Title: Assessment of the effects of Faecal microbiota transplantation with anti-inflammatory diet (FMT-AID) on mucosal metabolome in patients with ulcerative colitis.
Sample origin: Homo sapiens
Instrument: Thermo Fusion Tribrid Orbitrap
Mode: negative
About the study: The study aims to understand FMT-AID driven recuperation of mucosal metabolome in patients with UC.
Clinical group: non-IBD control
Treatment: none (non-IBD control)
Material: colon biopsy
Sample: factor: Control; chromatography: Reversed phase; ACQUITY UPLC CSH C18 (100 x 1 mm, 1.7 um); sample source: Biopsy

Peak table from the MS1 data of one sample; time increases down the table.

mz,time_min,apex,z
90.995,12.74,9.1e3,-
132.868,12.77,8.4e4,-
170.871,12.77,1.7e4,-
155.866,12.77,1.1e4,-
231.881,12.77,8.4e3,-
180.900,12.80,2.2e4,-
154.898,12.80,1.3e4,-
136.910,12.80,9.2e3,-
146.983,12.80,8.7e3,-
223.840,12.80,8.2e3,-
297.862,12.80,7.6e3,-
180.067,12.80,6.6e3,-
221.852,12.80,6.5e3,-
205.840,12.83,5.3e4,-
315.833,12.83,3.1e4,-
146.923,12.83,2.9e4,-
125.873,12.83,1.8e4,-
121.904,12.83,1.1e4,-
182.046,12.83,7.9e3,-
182.897,12.83,7.0e3,-
164.896,12.83,6.5e3,-
215.869,12.86,6.7e4,-
477.630,12.86,9.1e3,-
183.066,12.86,7.2e3,-
163.061,12.86,6.5e3,-
339.917,12.86,5.0e3,-
136.863,12.89,2.1e4,-
209.834,12.89,1.7e4,-
324.529,12.89,6.8e3,-
266.851,12.89,6.0e3,-
188.933,12.89,5.8e3,-
91.013,12.92,4.0e4,-
207.015,12.92,9.4e3,-
197.808,12.92,8.8e3,-
667.092,12.92,8.8e3,-
137.899,12.92,8.5e3,-
140.012,12.92,7.6e3,-
505.836,12.92,6.2e3,-
146.923,12.95,3.1e4,-
100.004,12.95,7.1e3,-
325.537,12.95,6.7e3,-
90.995,12.98,1.0e4,-
143.935,13.01,1.2e4,-
189.871,13.01,9.7e3,-
166.998,13.01,7.1e3,-
187.942,13.01,6.5e3,-
213.873,13.04,6.4e3,-
91.013,13.07,2.8e4,-
393.850,13.10,9.2e3,-
223.902,13.10,6.2e3,-
91.235,13.10,6.2e3,-
158.941,13.10,5.9e3,-
170.944,13.13,8.7e3,-
361.872,13.13,7.7e3,-
171.832,13.13,7.1e3,-
582.881,13.13,6.7e3,-
90.994,13.16,3.8e4,-
135.902,13.16,2.4e4,-
132.012,13.16,6.0e3,-
114.056,13.16,5.0e3,-
89.026,13.19,1.4e4,-
116.931,13.19,1.2e4,-
307.896,13.19,6.8e3,-
167.035,13.19,5.8e3,-
159.979,13.19,5.3e3,-
219.863,13.22,8.2e3,-
587.030,13.24,6.1e3,-
139.015,13.24,5.2e3,-
91.013,13.30,3.9e4,-
91.001,13.30,2.9e4,-
133.014,13.30,8.0e3,-
297.862,13.30,6.2e3,-
141.030,13.30,6.2e3,-
127.004,13.30,5.5e3,-
203.087,13.34,5.9e3,-
181.977,13.34,4.9e3,-
154.975,13.37,1.4e4,-
89.015,13.37,8.6e3,-
105.019,13.40,1.2e4,-
350.858,13.40,5.1e3,-
89.034,13.43,1.2e4,-
111.045,13.43,6.1e3,-
100.926,13.43,5.3e3,-
153.056,13.43,5.2e3,-
287.913,13.43,4.5e3,-
196.985,13.46,7.7e3,-
146.923,13.49,2.8e4,-
143.935,13.49,1.3e4,-
194.046,13.49,5.6e3,-
91.013,13.55,3.2e4,-
91.235,13.55,9.5e3,-
162.982,13.55,5.9e3,-
327.921,13.58,6.8e3,-
511.853,13.58,6.6e3,-
227.129,13.58,4.9e3,-
269.212,13.60,4.9e3,-
202.961,13.60,4.8e3,-
90.994,13.63,3.0e4,-
197.082,13.63,6.0e3,-
105.019,13.66,1.3e4,-
174.952,13.69,5.5e3,-
203.936,13.75,4.0e3,-
185.916,13.78,5.4e3,-
184.950,13.78,5.3e3,-
166.059,13.78,5.2e3,-
588.075,13.78,4.8e3,-
216.909,13.81,6.3e3,-
171.947,13.81,4.8e3,-
